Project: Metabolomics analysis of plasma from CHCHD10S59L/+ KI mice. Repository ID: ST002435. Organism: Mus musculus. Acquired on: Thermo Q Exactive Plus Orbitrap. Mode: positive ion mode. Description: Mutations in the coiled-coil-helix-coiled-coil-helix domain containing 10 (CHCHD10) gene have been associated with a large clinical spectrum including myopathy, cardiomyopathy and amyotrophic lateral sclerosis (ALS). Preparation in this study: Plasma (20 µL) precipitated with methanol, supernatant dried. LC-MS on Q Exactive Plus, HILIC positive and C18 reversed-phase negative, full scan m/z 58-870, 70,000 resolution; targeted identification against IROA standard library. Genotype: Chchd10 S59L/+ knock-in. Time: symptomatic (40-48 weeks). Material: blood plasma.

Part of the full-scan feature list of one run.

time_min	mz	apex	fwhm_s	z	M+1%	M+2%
7.33	112.896	7.6e5	8	-	-	-
7.34	138.055	1.3e6	4	1	7	-
7.34	720.556	4.8e5	4	1	43	-
7.34	74.097	6.3e5	2	-	-	-
7.34	829.545	5.3e5	9	-	-	-
7.34	802.562	4.5e5	4	1	52	-
7.35	294.156	2.1e6	18	1	13	-
7.35	276.145	1.6e6	18	-	-	-
7.35	392.797	9.1e5	6	2	52	-
7.35	114.092	5.9e5	1	-	-	-
7.35	786.567	5.0e5	4	1	48	-
7.36	88.076	1.2e6	12	-	-	-
7.36	391.790	4.3e5	7	-	-	-
7.37	775.571	2.5e6	14	-	-	-
7.37	514.305	4.3e5	4	-	-	-
7.38	114.092	7.5e5	11	1	7	-
7.38	476.350	4.4e5	4	1	38	-
7.38	188.069	1.2e6	6	-	-	-
7.38	386.779	6.3e5	4	2	56	-
7.38	86.097	4.4e5	2	-	-	-
7.39	810.503	2.6e6	4	1	55	-
7.39	794.534	1.5e6	4	1	48	-
7.39	706.541	1.4e6	4	1	38	-
7.41	830.557	1.1e6	14	-	-	-
7.41	770.537	7.1e5	5	1	53	-
7.41	86.909	6.8e5	2	-	-	-
7.42	112.896	7.0e5	15	-	-	-
7.43	84.912	2.2e6	7	-	-	-
7.44	756.556	7.4e5	7	-	-	-
7.44	810.532	7.4e5	10	1	48	-
7.44	86.909	9.0e5	3	-	-	-
7.44	61.041	4.4e5	4	-	-	-
7.46	86.061	5.7e5	3	-	-	-
7.46	378.782	2.2e6	6	2	48	-
7.47	812.517	1.2e6	9	1	50	17
7.47	74.097	7.0e5	5	-	-	-
7.47	757.560	3.9e5	7	-	-	-
7.48	100.076	4.3e5	23	-	-	-
7.48	786.531	1.4e6	8	1	45	-
7.48	776.581	1.3e6	8	-	-	-
7.50	86.061	6.5e5	2	-	-	-
7.50	777.586	4.4e5	7	-	-	-
7.51	840.577	9.3e5	5	1	40	-
7.51	856.547	7.3e5	5	-	-	-
7.51	535.329	4.2e5	3	-	-	-
7.52	164.129	5.3e5	6	-	-	-
7.52	831.561	5.2e5	13	-	-	-
7.52	838.564	3.9e5	18	-	-	-
7.54	193.998	4.7e5	7	-	-	-
7.54	162.050	1.8e6	6	-	-	-
7.54	178.025	1.1e6	7	1	8	-
7.54	321.218	6.2e5	7	1	20	-
7.55	96.081	6.2e5	6	-	-	-
7.56	273.218	5.6e5	6	-	-	-
7.56	804.578	4.7e5	7	1	48	-
7.57	826.527	5.2e5	5	1	48	-
7.57	583.354	4.1e5	4	1	39	-
7.57	86.061	6.4e5	8	-	-	-
7.57	86.097	5.5e5	2	-	-	-
7.58	806.556	5.4e5	14	1	44	-
7.58	804.541	1.0e6	10	1	47	-
7.59	74.097	6.3e5	1	-	-	-
7.59	813.549	1.2e6	7	-	-	-
7.59	830.520	6.3e5	6	1	33	-
7.59	386.779	4.3e5	6	-	-	-
7.60	567.239	8.1e5	6	1	31	8
7.62	812.546	2.7e6	8	-	-	-
7.62	802.526	6.8e5	8	-	-	-
7.62	404.298	4.6e5	5	2	53	-
7.62	154.098	4.4e5	5	-	-	-
7.64	86.097	1.5e6	7	1	7	-
7.64	496.318	6.6e5	3	-	-	-
7.64	182.986	6.5e5	4	-	-	-
7.64	86.061	5.8e5	4	-	-	-
7.64	534.274	5.7e5	3	1	32	-
7.65	518.300	5.6e5	3	1	36	-
7.65	832.572	4.8e5	23	-	-	-
7.65	380.257	4.3e5	6	-	-	-
7.65	720.484	4.5e5	7	1	37	-
7.68	131.082	2.5e6	8	-	-	-
7.68	746.500	4.7e5	4	1	43	11
7.69	503.397	5.3e5	4	1	34	-
7.70	732.484	4.5e5	5	1	43	-
7.71	714.473	4.1e5	4	1	42	-
7.72	692.452	7.2e5	4	1	44	10
7.72	622.446	6.3e5	3	1	37	-
7.74	84.082	6.2e5	9	-	-	-
7.77	484.316	1.8e6	4	1	26	5
7.77	500.290	1.1e6	4	1	26	-
7.77	462.334	1.1e6	4	1	34	-
7.77	708.484	8.8e5	4	1	42	10
7.78	828.544	1.3e6	6	1	47	-
7.79	704.488	6.5e5	4	1	46	-
7.81	718.468	8.9e5	4	1	48	-
7.81	374.209	5.7e5	4	1	22	-
7.82	678.437	4.2e5	4	1	37	-
7.82	112.076	6.1e5	36	-	-	-
7.83	374.281	4.2e5	4	1	29	-
7.84	282.121	1.9e6	5	1	13	-
7.86	704.453	7.3e5	8	1	49	-
7.86	240.103	8.0e5	4	1	20	-
7.86	686.442	6.7e5	4	1	38	-
7.89	806.558	9.0e5	4	1	43	16
7.91	688.458	8.1e5	5	1	45	-
7.93	716.429	8.2e5	4	1	38	12
7.93	470.300	4.4e5	4	1	29	-
7.93	690.473	1.2e6	4	1	39	-
7.94	680.452	1.9e6	4	1	43	10
7.94	700.456	1.1e6	5	1	38	-
7.94	172.095	5.3e5	20	-	-	-
7.97	484.316	4.4e5	4	1	31	-
7.97	702.472	4.1e5	5	1	43	-
7.98	674.442	6.6e5	4	-	-	-
7.99	182.986	5.8e5	5	-	-	-
7.99	677.461	1.1e6	6	-	-	-
7.99	216.121	7.8e5	3	-	-	-
8.00	194.139	1.4e6	4	1	10	-
8.00	86.061	1.1e6	8	1	7	-
8.02	88.076	1.6e6	40	-	-	-
8.03	83.061	1.9e6	55	-	-	-
8.03	104.079	7.2e5	2	-	-	-
8.03	106.087	1.9e6	52	-	-	-
8.03	664.420	4.5e5	6	-	-	-
8.04	116.071	2.8e6	122	-	-	-
8.04	134.082	2.6e6	114	-	-	-
8.04	716.452	5.0e5	5	-	-	-
8.05	313.213	4.2e5	4	-	-	-
8.05	734.499	3.9e5	5	-	-	-
8.06	58.066	2.2e6	3	-	-	-
8.07	118.087	2.9e6	3	-	-	-
8.07	116.071	2.6e6	2	-	-	-
8.07	243.184	6.2e5	6	-	-	-
8.07	59.074	5.3e5	2	-	-	-
8.09	59.074	7.1e5	2	-	-	-
8.09	339.160	4.5e5	5	-	-	-
8.09	141.959	4.9e5	8	-	-	-
8.09	207.207	4.3e5	4	-	-	-
8.09	86.097	4.2e5	5	-	-	-
8.10	61.041	5.5e5	46	-	-	-
8.11	114.092	6.4e5	26	-	-	-
8.12	694.467	1.7e6	4	1	35	14
8.13	664.456	2.1e6	4	1	44	9
8.13	688.397	1.3e6	4	-	-	-
8.13	662.441	2.5e6	6	1	36	-
8.13	88.076	1.6e6	4	-	-	-
8.15	83.061	2.2e6	21	-	-	-
8.15	672.424	1.3e6	5	1	38	-
8.15	143.118	1.3e6	5	-	-	-
8.15	689.401	4.5e5	6	-	-	-
8.16	126.092	1.5e6	5	1	9	-
8.16	307.202	4.8e5	4	1	17	-
8.18	692.452	7.6e5	6	1	42	-
8.18	262.129	2.5e6	15	-	-	-
8.19	86.061	7.1e5	2	-	-	-
8.20	280.140	2.3e6	16	-	-	-
8.20	489.381	6.2e5	4	-	-	-
8.20	648.426	4.7e5	8	-	-	-
8.20	318.096	3.9e5	11	-	-	-
8.21	94.066	8.6e5	4	1	10	-
8.21	72.082	1.3e6	22	-	-	-
8.22	208.070	6.6e5	4	1	8	-
8.23	224.044	4.3e5	5	-	-	-
8.23	688.457	8.7e5	4	1	42	10
8.23	680.452	6.3e5	4	-	-	-
8.23	302.122	6.2e5	11	-	-	-
8.23	676.457	4.4e5	4	-	-	-
8.24	104.071	1.1e6	6	-	-	-
8.26	100.076	5.1e5	130	-	-	-
8.26	224.113	5.0e5	9	-	-	-
8.27	636.389	1.1e6	6	1	34	8
8.27	470.300	8.5e5	4	1	26	-
8.27	448.318	6.9e5	5	1	26	-
8.27	660.426	5.1e5	6	1	47	-
8.27	706.468	1.2e6	4	1	40	11
8.29	61.041	4.4e5	3	-	-	-
8.30	146.118	1.0e6	4	1	10	-
8.31	835.670	4.4e5	5	1	49	15
8.32	688.420	8.9e5	5	1	37	-
8.32	690.437	7.0e5	9	1	38	-
8.33	684.412	2.0e6	5	1	39	7
8.33	662.429	2.0e6	4	1	43	7
8.33	646.410	1.2e6	6	-	-	-
8.33	184.074	7.0e5	8	-	-	-
8.33	700.386	5.3e5	5	1	43	-
8.33	704.392	4.6e5	3	1	34	-
8.35	658.408	1.0e6	5	1	33	-
8.35	799.672	7.4e5	6	-	-	-
8.35	674.382	6.7e5	5	1	40	-
8.35	647.413	4.7e5	6	-	-	-
8.35	704.452	5.1e5	6	1	52	-
8.36	187.108	1.0e6	5	1	12	-
8.36	800.676	4.6e5	6	-	-	-
8.37	650.441	6.5e5	6	1	35	-
8.38	809.657	4.6e5	4	-	-	-
8.39	674.441	4.5e5	5	1	43	-
8.40	785.657	1.7e6	7	1	51	21
8.41	158.093	5.1e5	4	-	-	-
8.42	114.092	6.4e5	22	-	-	-
8.43	131.118	4.3e5	5	-	-	-
8.45	58.066	4.2e5	1	-	-	-
8.45	652.421	1.5e6	4	1	39	9
8.45	783.641	5.6e5	5	1	53	-
8.45	718.432	5.4e5	7	1	48	-
8.45	674.404	4.5e5	7	1	41	-
8.47	58.066	7.2e5	1	-	-	-
8.47	682.408	6.0e5	3	1	35	-
8.47	180.004	7.8e5	9	-	-	-
8.48	114.067	4.4e5	12	-	-	-
8.49	660.426	1.8e6	5	1	38	-
8.49	662.404	7.3e5	4	1	44	-
8.49	698.381	5.0e5	3	1	32	-
8.49	672.425	3.9e5	4	1	30	-
8.49	83.061	1.8e6	3	-	-	-
8.49	648.426	1.1e6	5	-	-	-
8.49	238.111	7.9e5	6	-	-	-
8.49	86.061	6.5e5	17	-	-	-
8.49	60.082	5.6e5	2	-	-	-
8.49	230.089	5.3e5	4	-	-	-
8.50	182.986	1.3e6	5	-	-	-
8.50	58.066	1.3e6	2	-	-	-
8.50	141.959	1.0e6	1	-	-	-
8.50	223.989	4.5e5	2	-	-	-
8.50	172.134	4.3e5	85	-	-	-
8.50	112.076	6.9e5	29	-	-	-
8.50	128.951	4.3e5	3	-	-	-
8.51	161.131	1.6e6	5	1	11	-
8.51	632.394	1.4e6	5	1	45	-
8.51	60.082	5.4e5	2	-	-	-
8.51	59.074	5.2e5	5	-	-	-
8.51	58.066	1.4e6	2	-	-	-
8.51	164.030	1.4e6	8	-	-	-
8.52	113.964	5.4e5	4	-	-	-
8.52	139.988	4.6e5	5	-	-	-
8.53	101.060	1.3e6	6	-	-	-
8.53	162.140	1.3e6	5	-	-	-
8.53	84.045	4.7e5	7	-	-	-
8.53	160.079	9.2e5	2	-	-	-
8.53	704.416	6.4e5	8	-	-	-
8.53	757.625	5.0e5	3	1	52	-
8.53	60.082	3.9e5	3	-	-	-
8.54	70.066	4.9e5	28	-	-	-
8.54	61.041	5.7e5	14	-	-	-
8.54	192.069	4.2e5	49	-	-	-
8.55	645.401	2.7e6	4	-	-	-
8.55	661.374	8.7e5	4	1	44	16
8.55	86.061	6.8e5	6	-	-	-
8.55	506.324	5.8e5	4	-	-	-
8.55	540.309	4.3e5	3	1	30	-
8.57	676.421	2.6e6	5	1	35	-
8.57	648.390	6.5e5	5	-	-	-
8.57	698.403	6.3e5	4	1	35	-
8.57	714.377	4.9e5	5	1	50	14
8.57	732.448	4.6e5	6	-	-	-
8.58	61.041	5.1e5	1	-	-	-
8.58	144.102	8.6e5	5	-	-	-
8.60	622.410	1.7e6	5	-	-	-
8.60	639.413	1.5e6	4	1	37	9
8.60	661.396	1.2e6	4	-	-	-
8.60	638.405	5.7e5	4	-	-	-
8.61	86.061	6.7e5	3	-	-	-
8.62	646.409	1.9e6	7	1	44	-
8.63	627.390	6.2e5	5	-	-	-
8.63	634.410	6.5e5	5	1	31	-
8.63	120.102	4.6e5	9	-	-	-
8.65	612.420	1.2e6	5	1	21	-
8.65	731.609	7.0e5	4	1	41	-
8.66	86.061	5.8e5	2	-	-	-
8.67	72.082	1.1e6	20	-	-	-
8.67	114.067	4.7e5	9	-	-	-
8.67	729.593	6.5e5	4	1	49	-
8.69	202.119	1.2e6	9	-	-	-
8.70	84.082	1.7e6	4	1	6	-
8.70	86.061	5.7e5	2	-	-	-
8.70	678.437	5.1e5	7	1	46	-
8.70	216.099	5.1e5	4	-	-	-
8.71	61.041	4.6e5	6	-	-	-
8.72	525.192	9.0e5	7	1	29	-
8.72	620.394	1.4e6	5	1	38	-
8.72	650.441	4.3e5	6	-	-	-
8.72	259.166	4.1e5	5	-	-	-
8.73	173.129	5.5e5	5	1	9	-
8.74	112.076	6.1e5	3	-	-	-
8.74	86.061	6.0e5	4	-	-	-
8.75	552.368	5.2e5	4	1	29	-
8.75	634.374	4.5e5	4	1	30	-
8.76	127.051	7.0e5	3	-	-	-
8.78	127.051	6.5e5	3	-	-	-
8.79	725.559	1.9e6	5	1	46	11
8.79	741.534	1.4e6	4	1	48	15
8.79	184.074	1.1e6	6	1	9	-
8.79	638.405	2.4e6	4	-	-	-
8.80	639.408	7.8e5	4	-	-	-
8.81	739.518	4.9e5	4	1	47	-
8.82	304.176	4.9e5	4	1	17	-
8.82	723.544	6.9e5	4	1	44	-
8.83	666.473	7.9e5	4	1	33	8
8.84	494.326	4.1e5	7	1	32	-
8.84	644.392	9.5e5	5	1	36	-
8.84	660.365	7.1e5	4	1	36	-
8.84	124.040	5.4e5	3	-	-	-
8.84	311.161	4.8e5	3	-	-	-
8.85	689.562	1.9e6	3	1	48	10
8.86	215.114	1.1e6	4	-	-	-
8.86	321.063	6.5e5	3	-	-	-
8.86	628.361	4.9e5	5	1	35	-
8.87	113.964	4.4e5	6	-	-	-
8.88	636.389	1.4e6	4	1	34	-
8.89	91.060	1.0e6	2	-	-	-
8.89	162.076	2.0e6	6	1	8	-
8.90	116.058	1.9e6	2	-	-	-
8.90	70.060	4.5e5	5	-	-	-
8.90	245.187	4.0e5	3	-	-	-
8.91	160.035	8.1e5	3	-	-	-
8.91	675.546	9.3e5	4	1	39	-
8.91	399.110	4.4e5	2	1	15	-
8.91	638.277	4.3e5	4	-	-	-
8.92	204.098	2.1e6	4	1	8	-
8.92	86.061	6.4e5	9	-	-	-
8.92	68.050	4.1e5	3	-	-	-
8.93	620.394	2.4e6	6	-	-	-
8.93	650.405	1.5e6	6	1	35	12
8.93	299.172	9.4e5	2	1	10	-
8.93	118.075	1.4e6	5	1	6	-
8.93	492.308	1.3e6	3	1	34	-
8.94	330.203	5.3e5	5	1	20	-
8.95	608.394	9.9e5	6	-	-	-
8.95	621.398	8.6e5	6	-	-	-
8.96	74.097	7.5e5	6	-	-	-
8.96	86.061	6.4e5	2	-	-	-
8.96	524.336	4.9e5	3	-	-	-
8.96	72.082	7.1e5	7	-	-	-
8.97	142.948	5.4e5	4	-	-	-
8.97	302.208	1.1e6	4	1	17	-
8.97	609.402	8.0e5	5	-	-	-
8.97	176.067	7.4e5	4	-	-	-
8.97	607.391	6.6e5	4	-	-	-
8.98	86.061	7.5e5	2	-	-	-
8.98	186.113	1.9e6	4	1	12	-
8.99	60.045	2.4e6	5	-	-	-
8.99	88.040	2.0e6	5	1	4	-
8.99	142.948	8.1e5	21	-	-	-
8.99	158.922	4.9e5	24	-	-	-
8.99	278.882	4.6e5	20	-	-	-
9.00	203.140	9.9e5	4	1	10	-
9.01	262.908	5.1e5	4	-	-	-
9.02	280.140	9.0e5	15	1	14	-
9.02	262.129	8.5e5	15	1	14	-
9.02	72.082	5.6e5	2	-	-	-
9.02	294.156	5.0e5	15	-	-	-
9.02	692.416	6.3e5	6	1	42	-
9.02	264.109	7.7e5	28	-	-	-
9.02	803.558	5.7e5	4	1	44	12
9.03	638.441	1.8e6	4	1	36	8
9.03	173.093	1.2e6	4	1	8	-
9.03	282.119	8.6e5	29	-	-	-
9.03	164.092	5.3e5	9	-	-	-
9.05	235.093	2.8e6	15	1	10	-
9.05	344.219	2.1e6	4	1	18	3
9.05	624.389	1.9e6	3	1	36	8
9.05	276.181	5.8e5	5	-	-	-
9.05	144.983	6.1e5	8	-	-	-
9.05	243.109	4.6e5	3	-	-	-
9.07	157.098	2.2e6	4	-	-	-
9.07	156.041	5.0e5	3	-	-	-
9.08	216.073	2.6e6	3	1	7	-
9.08	238.055	5.8e5	3	-	-	-
9.10	112.076	6.3e5	31	-	-	-
9.11	758.573	4.0e5	3	1	51	-
9.12	83.061	2.1e6	55	-	-	-
9.12	609.471	5.9e5	3	1	21	-
9.12	86.061	2.3e6	6	1	5	-
9.12	166.087	9.8e5	7	-	-	-
9.12	247.058	6.9e5	4	-	-	-
9.13	202.083	1.0e6	4	1	8	-
9.13	68.050	4.3e5	5	-	-	-
9.13	331.224	2.5e6	5	1	18	2
9.13	608.467	1.6e6	4	-	-	-
9.14	622.373	1.1e6	4	1	33	-
9.14	114.056	4.7e5	10	-	-	-
9.15	216.099	1.3e6	3	1	7	6
9.15	552.404	7.6e5	4	1	34	8
9.15	580.399	4.0e5	4	1	31	-
9.16	74.097	1.1e6	23	-	-	-
9.18	276.120	1.8e6	4	1	11	-
9.18	178.072	6.5e5	4	1	7	-
9.18	88.076	1.7e6	83	-	-	-
9.19	144.102	4.8e5	2	-	-	-
9.20	511.176	7.1e5	10	1	31	-
9.20	290.161	2.9e6	4	1	13	2
9.21	247.141	1.3e6	4	-	-	-
9.21	148.134	2.2e6	5	-	-	-
9.22	606.451	7.1e5	4	1	39	10
9.22	262.166	4.3e5	4	1	13	-
9.22	580.363	1.4e6	5	1	34	9
9.23	84.082	5.3e5	5	-	-	-
9.24	550.388	1.1e6	4	1	29	-
9.25	538.388	9.0e5	4	-	-	-
9.26	187.108	3.9e5	3	-	-	-
9.26	98.097	8.9e5	4	1	8	-
9.27	219.098	4.0e5	6	-	-	-
